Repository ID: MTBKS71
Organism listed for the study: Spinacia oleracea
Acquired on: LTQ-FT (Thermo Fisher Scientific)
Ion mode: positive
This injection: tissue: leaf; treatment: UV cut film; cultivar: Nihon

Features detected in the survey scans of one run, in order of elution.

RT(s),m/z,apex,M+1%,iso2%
3240,789.818,8.0e3,-,-
3248,540.948,1.7e4,-,-
3250,552.872,8.7e3,-,-
3253,308.001,2.8e4,11,-
3253,614.301,1.0e4,-,-
3253,311.995,8.6e3,-,-
3255,898.790,2.1e4,-,-
3259,309.998,2.4e4,-,-
3259,614.269,1.1e4,-,-
3259,552.843,9.5e3,-,-
3261,236.184,2.0e4,-,-
3261,691.036,9.4e3,-,-
3261,614.258,9.1e3,-,-
3261,789.749,7.9e3,-,-
3263,1084.693,8.1e3,-,-
3268,931.542,1.7e4,-,-
3270,1010.645,8.5e3,-,-
3270,947.515,7.9e3,-,-
3272,747.506,2.6e4,47,-
3272,996.629,1.5e4,-,-
3272,993.630,1.5e4,60,25
3272,1147.761,9.5e3,28,-
3274,236.184,1.8e4,-,-
3274,1134.750,1.2e4,28,-
3274,979.613,1.1e4,52,20
3278,940.602,1.1e4,-,-
3278,614.288,9.5e3,-,-
3278,552.859,9.2e3,-,-
3280,997.633,9.1e3,37,-
3280,1258.672,8.9e3,-,-
3284,909.560,1.0e4,60,-
3286,1146.758,9.5e3,-,-
3286,1264.694,9.0e3,102,-
3286,614.259,8.4e3,-,-
3286,691.037,7.9e3,-,-
3288,1284.594,1.0e4,-,-
3290,1286.592,1.0e4,65,-
3293,1265.196,1.5e4,-,-
3293,932.546,9.3e3,-,-
3302,203.098,2.9e4,39,-
3302,1080.221,2.5e4,172,-
3302,789.783,2.5e4,-,-
3302,545.945,2.2e4,-,-
3302,834.912,1.9e4,-,-
3302,394.897,1.9e4,-,-
3302,425.274,1.8e4,-,-
3302,553.263,1.6e4,-,-
3302,460.714,1.5e4,-,-
3302,826.914,1.5e4,-,-
3302,269.799,1.3e4,-,-
3302,394.902,1.2e4,-,-
3302,368.573,1.2e4,-,-
3302,359.732,1.2e4,-,-
3302,381.036,1.1e4,-,-
3302,425.278,1.1e4,-,-
3302,215.843,1.0e4,-,-
3302,641.272,8.9e3,-,-
3302,835.414,8.2e3,-,-
3304,552.849,2.8e4,-,-
3304,551.354,2.5e4,78,-
3304,1105.675,2.1e4,-,-
3304,502.592,2.0e4,-,-
3304,394.893,1.7e4,-,-
3304,425.269,1.6e4,-,-
3304,460.707,1.5e4,-,-
3304,541.611,1.4e4,53,-
3304,614.252,1.3e4,-,-
3304,539.586,1.2e4,44,-
3304,359.737,1.2e4,-,-
3304,215.841,1.1e4,-,-
3304,270.310,1.1e4,-,-
3304,539.603,1.1e4,-,-
3304,368.568,1.1e4,-,-
3304,269.804,1.0e4,72,-
3304,270.305,9.5e3,-,-
3304,345.534,9.1e3,-,-
3304,834.411,9.1e3,-,-
3304,359.741,9.0e3,-,-
3304,1097.709,8.8e3,-,-
3304,179.868,8.7e3,-,-
3304,269.801,8.4e3,-,-
3304,269.806,8.3e3,-,-
3304,570.327,7.8e3,-,-
3305,405.216,2.2e4,-,-
3305,304.645,2.1e4,29,-
3305,625.278,2.1e4,40,-
3305,552.857,1.8e4,-,-
3305,615.406,1.6e4,-,-
3305,405.708,1.5e4,-,-
3305,1114.559,1.4e4,187,-
3305,1450.816,1.4e4,93,-
3305,808.411,1.3e4,72,-
3305,691.048,1.3e4,-,-
3305,502.598,1.2e4,-,-
3305,270.143,1.1e4,82,-
3305,607.267,1.0e4,-,-
3305,958.395,9.7e3,55,-
3305,1224.690,8.6e3,-,-
3305,539.593,8.4e3,-,-
3305,579.271,8.2e3,-,-
